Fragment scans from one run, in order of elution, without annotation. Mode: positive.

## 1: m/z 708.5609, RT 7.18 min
383.148   193
439.206   401
440.206   166
495.269   1000
496.283   193
551.332   730
552.337   260
607.390   810
608.402   238
663.455   297

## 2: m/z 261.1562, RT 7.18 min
92.057   220
146.061   340
147.072   220
159.079   420
162.061   570
175.069   1000
176.073   460
188.076   200
200.128   190
261.158   480

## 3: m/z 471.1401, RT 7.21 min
116.059   162
117.058   51
128.150   72
172.120   1000
173.145   53
174.124   64
286.041   83
288.030   106
468.448   53
469.387   721

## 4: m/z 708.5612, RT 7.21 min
439.206   272
440.219   141
495.268   1000
496.272   143
497.271   119
551.329   789
552.323   201
607.391   967
608.393   316
663.447   349

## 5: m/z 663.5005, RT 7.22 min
327.080   92
383.150   299
384.150   90
439.209   349
440.210   97
495.265   1000
496.277   292
551.332   525
552.331   138
607.396   297

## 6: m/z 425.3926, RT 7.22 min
218.917   547
309.284   415
319.273   434
351.728   302
357.145   396
423.332   1000

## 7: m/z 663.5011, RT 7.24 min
383.143   340
439.207   690
440.210   314
495.271   1000
496.280   229
551.333   844
552.339   381
553.342   123
607.395   224
608.405   147

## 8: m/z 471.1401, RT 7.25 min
116.056   214
128.147   62
172.121   1000
173.130   146
286.045   128
288.037   117
387.171   55
427.318   78
442.391   89
469.395   245

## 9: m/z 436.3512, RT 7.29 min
238.118   359
380.265   1000
381.257   396
407.279   359
421.295   264

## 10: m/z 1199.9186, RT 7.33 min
537.399   1000
538.401   335
539.399   62
685.437   168
686.443   57

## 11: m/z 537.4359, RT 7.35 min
123.114   152
363.181   254
369.036   130
369.223   356
369.734   260
441.204   124
497.281   1000
498.277   209
498.422   136
515.182   181

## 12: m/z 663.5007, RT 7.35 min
383.150   450
439.206   919
440.201   186
495.266   1000
496.269   398
497.291   259
551.329   963
552.341   374
607.398   390
608.389   152

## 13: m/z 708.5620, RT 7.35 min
383.143   169
439.208   412
495.267   1000
496.271   243
551.334   766
552.341   277
607.388   825
608.409   169
663.458   298
664.466   151

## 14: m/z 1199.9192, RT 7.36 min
537.399   1000
538.401   348
539.399   78
685.437   177
686.440   62

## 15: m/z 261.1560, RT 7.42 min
142.067   125
146.061   263
159.077   263
172.078   112
175.067   1000
176.073   89
188.071   380
261.157   384

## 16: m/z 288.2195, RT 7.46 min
146.069   196
172.081   170
175.066   691
184.078   217
186.059   1000
188.076   887
201.082   330
202.096   165
214.087   178
286.187   548

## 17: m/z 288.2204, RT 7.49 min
120.050   200
147.072   216
159.068   346
172.078   211
175.066   919
176.067   270
184.078   454
186.060   719
188.074   324
286.183   1000

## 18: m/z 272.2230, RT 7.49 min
104.055   172
159.074   1000
168.088   257
172.083   154
174.057   194
183.068   154
184.085   691
185.087   172
187.091   200
270.189   680

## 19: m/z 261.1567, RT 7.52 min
132.084   122
133.060   108
159.070   224
160.071   122
172.078   87
175.064   1000
176.069   185
184.078   94
188.071   185
261.156   108

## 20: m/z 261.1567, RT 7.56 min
120.091   198
133.052   259
146.064   397
147.079   442
159.070   252
162.061   221
175.067   1000
176.073   221
186.095   298
188.076   649

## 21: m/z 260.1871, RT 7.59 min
147.074   460
159.071   322
162.067   276
175.065   1000
176.068   380
186.090   322
188.072   966
204.115   287
237.075   276
258.153   644

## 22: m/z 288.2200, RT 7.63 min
122.098   133
162.052   133
174.062   196
175.070   551
176.081   156
186.061   845
188.076   258
198.095   245
200.084   133
286.184   1000

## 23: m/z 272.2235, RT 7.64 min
120.050   372
128.049   330
159.075   755
160.071   415
168.071   394
172.088   915
184.082   926
185.087   1000
186.094   734
270.189   979

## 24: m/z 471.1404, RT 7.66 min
116.059   148
172.120   1000
173.125   177
174.118   140
207.801   79
208.086   111
271.178   63
286.040   57
288.038   63
337.077   68

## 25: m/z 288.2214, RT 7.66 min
146.064   179
159.072   280
175.063   627
176.073   179
186.062   467
187.063   214
202.093   125
206.096   97
215.096   105
286.186   1000

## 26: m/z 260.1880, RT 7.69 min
131.067   183
146.057   340
147.079   294
159.067   242
161.048   183
175.066   1000
176.073   438
186.069   229
200.109   170
258.165   229

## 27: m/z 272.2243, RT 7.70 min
158.061   126
159.072   423
160.079   251
172.078   318
173.088   201
184.079   1000
185.091   335
186.093   235
244.135   121
270.189   904

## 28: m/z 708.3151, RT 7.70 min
333.068   100
335.051   91
383.088   91
385.091   110
417.124   56
651.201   214
667.240   1000
668.236   224
669.236   324
670.241   87

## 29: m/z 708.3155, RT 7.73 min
226.953   197
317.045   148
433.119   216
651.204   140
652.204   170
653.197   140
667.240   1000
668.243   822
669.238   758
669.722   144

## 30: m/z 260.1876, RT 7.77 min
159.069   259
162.061   132
163.060   196
172.078   185
174.057   185
175.065   1000
186.090   227
188.071   243
199.101   169
240.147   185

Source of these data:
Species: Pseudomonas aeruginosa
Mass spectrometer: microTOF LC
Strain: PA14
Genotype: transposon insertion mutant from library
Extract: ethyl acetate/methanol
Dataset: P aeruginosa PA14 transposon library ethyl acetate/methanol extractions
